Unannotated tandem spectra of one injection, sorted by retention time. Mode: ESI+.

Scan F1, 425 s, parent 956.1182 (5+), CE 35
1088.836	182
1088.584	454
1088.334	507
1088.083	654
1087.832	451
1087.581	164
956.118	999
427.255	155
314.171	403
243.134	307

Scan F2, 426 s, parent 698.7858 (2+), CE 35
1074.416	102
741.286	136
740.283	126
497.198	106
324.155	124
235.108	94
178.090	95
177.087	672
121.084	171
120.081	999

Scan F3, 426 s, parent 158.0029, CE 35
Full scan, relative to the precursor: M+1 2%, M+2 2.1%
125.002	225
106.992	554
97.007	893
93.946	47
78.997	999
75.935	124
63.002	76
60.986	217
58.065	41
41.038	41

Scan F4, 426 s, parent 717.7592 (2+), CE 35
717.759	999
709.249	26
682.742	32
682.240	55
673.733	26
615.721	30
482.651	29
469.663	36
177.086	22
120.080	164

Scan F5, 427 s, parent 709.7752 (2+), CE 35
1095.394	210
1067.400	135
948.325	155
709.770	630
701.267	141
700.769	116
665.251	118
324.155	103
177.087	511
120.081	999

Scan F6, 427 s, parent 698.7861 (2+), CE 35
742.289	134
741.286	106
324.155	114
240.134	97
235.107	106
178.289	407
178.090	126
177.087	654
121.084	260
120.080	999

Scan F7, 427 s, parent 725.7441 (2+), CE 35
725.745	628
717.237	88
716.739	109
703.745	89
703.245	115
665.160	95
637.704	92
550.173	83
177.086	163
120.080	999

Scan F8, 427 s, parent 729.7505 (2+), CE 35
729.744	347
711.738	267
703.232	311
702.733	406
676.219	257
667.215	205
149.620	235
149.612	299
149.604	199
120.080	999

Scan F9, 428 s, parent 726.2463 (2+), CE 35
726.241	508
717.235	84
704.240	83
177.086	205
149.634	67
149.624	115
149.614	181
149.604	130
121.084	91
120.080	999

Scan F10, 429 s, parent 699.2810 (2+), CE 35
1074.403	82
927.336	89
741.270	156
497.198	73
324.155	143
240.134	130
235.108	135
207.113	82
177.087	755
120.080	999

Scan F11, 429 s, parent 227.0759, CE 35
140.038	12
110.048	44
109.044	27
71.043	257
71.037	127
70.040	999
43.029	11

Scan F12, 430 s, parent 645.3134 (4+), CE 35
969.461	280
856.377	399
806.391	558
805.890	858
805.389	999
740.871	327
740.370	661
739.869	992
675.849	314
675.348	313

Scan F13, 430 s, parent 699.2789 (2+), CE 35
742.272	114
741.269	120
324.155	118
240.134	130
235.107	114
207.112	107
177.086	707
159.076	95
121.084	153
120.080	999

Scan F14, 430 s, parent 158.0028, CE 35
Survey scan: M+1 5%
125.002	245
106.992	543
97.007	838
78.997	999
75.935	144
75.026	44
63.002	44
60.986	214
56.965	47
43.018	55

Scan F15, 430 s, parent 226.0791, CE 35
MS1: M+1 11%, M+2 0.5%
114.971	464
76.028	316
71.043	506
70.040	999

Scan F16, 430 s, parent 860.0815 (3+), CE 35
1120.558	195
1120.056	145
1020.499	154
1020.001	111
860.081	999
149.627	150
149.617	241
149.607	201
149.597	122
110.071	197

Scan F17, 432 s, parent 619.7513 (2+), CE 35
926.344	49
740.283	125
497.198	59
313.154	57
240.134	70
177.102	63
167.089	42
166.086	579
121.084	58
120.080	999

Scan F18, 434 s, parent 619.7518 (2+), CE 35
741.285	85
497.198	57
313.154	54
240.134	61
178.285	64
177.102	51
167.089	125
166.086	536
121.084	202
120.080	999

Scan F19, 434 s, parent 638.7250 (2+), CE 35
638.724	999
565.691	67
565.190	112
542.187	29
491.656	57
483.148	28
482.651	39
375.621	36
325.097	43
120.080	240

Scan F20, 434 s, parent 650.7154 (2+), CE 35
650.710	185
641.708	81
633.204	42
632.704	48
554.176	52
313.154	49
178.283	46
166.086	286
121.084	66
120.080	999

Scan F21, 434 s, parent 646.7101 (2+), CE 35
665.159	117
646.710	650
624.212	101
551.176	100
550.675	291
550.173	539
178.284	107
166.086	168
131.049	121
120.080	999

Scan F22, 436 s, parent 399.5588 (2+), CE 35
370.986	708
282.038	924
273.032	946
254.059	999
178.288	665
156.011	514
140.016	442
106.052	547
93.057	492
89.059	455

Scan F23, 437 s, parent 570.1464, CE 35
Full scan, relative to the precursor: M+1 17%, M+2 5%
570.146	33
394.113	220
376.103	21
347.089	18
325.081	999
307.071	75
224.062	69
171.058	628
170.051	37
169.043	14

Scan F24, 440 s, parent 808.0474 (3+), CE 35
1146.540	903
1146.039	803
1089.018	822
1009.987	715
966.469	822
965.967	918
802.706	723
247.103	983
133.060	999
110.071	932

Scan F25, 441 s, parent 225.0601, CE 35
156.033	54
155.049	50
128.038	999
127.035	552
118.088	21
107.029	22
83.043	32
82.040	30
71.043	32
70.040	65

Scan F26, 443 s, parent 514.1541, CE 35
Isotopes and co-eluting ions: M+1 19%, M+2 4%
339.125	582
338.122	264
321.115	258
320.112	96
270.093	130
252.082	999
251.079	633
127.035	113
113.051	154
70.040	113

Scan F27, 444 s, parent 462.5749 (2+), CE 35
629.079	299
352.027	231
315.043	154
297.073	139
296.070	999
255.995	330
208.028	227
198.021	142
178.293	102
178.283	120

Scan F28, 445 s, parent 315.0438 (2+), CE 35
430.758	161
178.290	291
149.637	353
149.627	706
149.617	999
149.607	901
149.597	521
149.588	228
149.579	207
117.070	168

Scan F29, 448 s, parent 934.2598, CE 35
932.311	582
932.076	474
931.320	999
802.757	787
802.423	820
802.087	514
747.811	526
178.293	782
178.283	653
136.075	590

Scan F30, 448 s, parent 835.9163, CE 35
835.912	999
802.755	274
802.421	549
802.089	323
750.339	307
714.053	340
713.717	287
682.364	367
671.367	406
178.285	683

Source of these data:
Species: Homo sapiens
Instrument: Thermo Orbitrap Fusion Lumos Tribrid
Study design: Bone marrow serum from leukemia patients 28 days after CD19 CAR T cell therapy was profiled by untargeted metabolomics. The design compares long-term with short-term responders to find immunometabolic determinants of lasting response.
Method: reversed-phase positive
Time: day 28 after CAR T infusion
Treatment: CD19 CAR T cell therapy
Clinical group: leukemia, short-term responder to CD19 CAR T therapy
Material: bone marrow serum
Dataset: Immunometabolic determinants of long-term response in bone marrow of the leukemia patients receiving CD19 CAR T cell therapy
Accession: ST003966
